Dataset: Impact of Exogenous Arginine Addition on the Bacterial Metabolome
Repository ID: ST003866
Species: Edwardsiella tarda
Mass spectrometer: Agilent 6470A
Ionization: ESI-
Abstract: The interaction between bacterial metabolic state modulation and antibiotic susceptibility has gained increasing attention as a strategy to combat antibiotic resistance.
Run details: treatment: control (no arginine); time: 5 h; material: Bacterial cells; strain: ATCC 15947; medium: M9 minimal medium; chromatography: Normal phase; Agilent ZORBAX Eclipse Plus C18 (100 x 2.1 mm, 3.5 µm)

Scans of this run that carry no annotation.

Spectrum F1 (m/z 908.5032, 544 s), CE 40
78.9577 = 8% / 110.9839 = 2% / 140.0102 = 2% / 185.0204 = 2% / 196.0362 = 1% / 214.0470 = 2% / 253.2169 = 61% / 254.2211 = 2% / 267.2326 = 100% / 268.2354 = 4% /
421.2354 = 22% / 464.2774 = 46% / 465.2821 = 2% / 908.5062 = 9%

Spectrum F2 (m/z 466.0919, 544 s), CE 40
67.0577 = 1% / 78.9577 = 5% / 140.0105 = 2% / 196.0371 = 1% / 214.0478 = 2% / 267.2329 = 42% / 268.2367 = 100% / 268.2613 = 2% / 268.3052 = 1% / 269.2390 = 27%

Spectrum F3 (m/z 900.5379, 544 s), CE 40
78.9578 = 8% / 154.0269 = 1% / 185.0204 = 2% / 228.0627 = 1% / 253.1859 = 2% / 253.2169 = 64% / 253.2478 = 1% / 267.2068 = 1% / 267.2327 = 100% / 268.2367 = 2% /
421.2354 = 32% / 478.2930 = 65% / 478.3720 = 2% / 479.2950 = 3%

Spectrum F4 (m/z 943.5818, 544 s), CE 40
78.9578 = 4% / 140.0108 = 1% / 267.2327 = 100% / 268.2362 = 4% / 464.2776 = 38% / 464.3539 = 1% / 465.2804 = 2% / 478.2932 = 24% / 478.3718 = 1% / 479.2997 = 2% /
696.6591 = 1%

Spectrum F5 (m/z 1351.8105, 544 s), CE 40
116.0667 = 1% / 214.0492 = 2% / 218.8862 = 7% / 253.2168 = 19% / 253.2448 = 2% / 267.2327 = 100% / 268.2366 = 3% / 421.2347 = 13% / 464.1987 = 2% / 464.2775 = 81% /
465.2839 = 3% / 1240.2091 = 1%

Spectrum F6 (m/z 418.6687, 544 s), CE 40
108.1049 = 50% / 248.9510 = 60% / 251.2000 = 100% / 298.3201 = 54% / 382.1931 = 62%

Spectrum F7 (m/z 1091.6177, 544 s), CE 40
78.9578 = 17% / 118.1432 = 1% / 135.9023 = 1% / 137.9247 = 1% / 140.0107 = 4% / 152.9948 = 11% / 196.0375 = 13% / 214.0481 = 2% / 224.8610 = 2% / 224.8837 = 1% /
267.2327 = 100% / 267.2808 = 2% / 267.3174 = 1% / 268.0604 = 1% / 268.2367 = 4% / 464.2775 = 19% / 465.2802 = 1% / 626.3310 = 83% / 627.3364 = 5% / 813.0500 = 1% /
884.1093 = 1%

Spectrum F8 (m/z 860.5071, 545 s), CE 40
78.9576 = 6% / 110.9837 = 3% / 111.9847 = 1% / 140.0107 = 2% / 152.9948 = 3% / 167.0106 = 2% / 214.0474 = 2% / 218.2765 = 1% / 227.2010 = 30% / 253.2187 = 1% /
267.1641 = 1% / 267.1980 = 1% / 267.2063 = 1% / 267.2326 = 100% / 268.2366 = 3% / 395.2199 = 17% / 407.2208 = 2% / 464.1996 = 2% / 464.2772 = 58% / 465.2841 = 3% /
690.0594 = 1% / 831.0634 = 1%

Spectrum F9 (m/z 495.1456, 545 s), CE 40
78.9578 = 84% / 99.9245 = 13% / 110.9840 = 12% / 115.9195 = 20% / 116.9269 = 11% / 140.0107 = 23% / 152.9948 = 14% / 163.9069 = 6% / 164.9950 = 9% / 178.8836 = 28% /
179.8908 = 30% / 180.8985 = 17% / 193.9073 = 36% / 194.9150 = 21% / 196.8944 = 45% / 217.7949 = 77% / 227.2014 = 8% / 253.2179 = 20% / 265.2207 = 7% / 267.2324 = 61% /
382.0526 = 7% / 495.1457 = 100%

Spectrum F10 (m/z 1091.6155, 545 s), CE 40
78.9578 = 18% / 140.0109 = 5% / 152.9949 = 12% / 196.0373 = 14% / 199.2176 = 1% / 214.0474 = 2% / 224.8604 = 2% / 267.2327 = 100% / 268.0604 = 2% / 268.2364 = 5% /
272.7143 = 1% / 392.9654 = 1% / 464.2782 = 20% / 465.2835 = 1% / 626.3310 = 86% / 627.3329 = 6% / 912.8198 = 1%

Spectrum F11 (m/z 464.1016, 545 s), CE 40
67.0578 = 1% / 78.9578 = 10% / 140.0106 = 3% / 152.9947 = 1% / 196.0374 = 2% / 214.0481 = 3% / 267.2331 = 100% / 268.2364 = 75%

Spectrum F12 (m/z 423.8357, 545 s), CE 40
78.9577 = 6% / 110.9839 = 4% / 167.0104 = 1% / 185.0211 = 3% / 187.0252 = 2% / 218.8816 = 3% / 227.2010 = 8% / 253.2170 = 56% / 254.2204 = 49% / 255.1589 = 1% /
255.2234 = 100% / 256.2262 = 6%
